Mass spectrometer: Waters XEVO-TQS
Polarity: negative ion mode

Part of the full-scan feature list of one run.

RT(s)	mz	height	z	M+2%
98	479.235	3.4e6	-	-
100	200.765	3.1e6	-	-
100	479.363	2.9e6	-	-
100	156.847	2.5e6	-	-
103	200.894	3.3e6	-	-
103	179.511	3.0e6	-	-
105	201.150	3.1e6	-	-
108	364.843	3.9e6	-	-
108	128.101	3.0e6	-	-
108	339.685	2.9e6	-	-
108	201.086	2.7e6	-	-
108	203.262	2.7e6	-	-
108	214.210	2.6e6	-	-
111	336.932	4.5e6	-	-
111	477.635	3.7e6	-	-
111	281.237	2.9e6	-	-
111	339.813	2.8e6	-	-
113	479.171	4.6e6	-	-
113	450.942	3.8e6	-	-
113	179.831	2.7e6	-	-
116	280.853	2.9e6	-	-
116	340.389	2.7e6	-	-
119	336.868	3.6e6	-	-
119	233.096	2.9e6	-	-
119	266.833	2.2e6	-	-
119	200.701	2.2e6	-	-
121	479.427	2.8e6	-	-
121	340.197	2.6e6	-	-
121	232.967	2.4e6	-	-
124	268.882	2.7e6	-	-
127	146.411	2.8e6	-	-
127	241.226	2.3e6	-	-
127	365.419	2.2e6	-	-
129	268.818	2.3e6	-	-
132	340.261	2.3e6	-	-
134	479.235	2.9e6	-	-
137	125.348	3.6e6	-	-
137	128.037	2.6e6	-	-
137	127.588	2.5e6	-	-
153	365.419	2.3e6	-	-
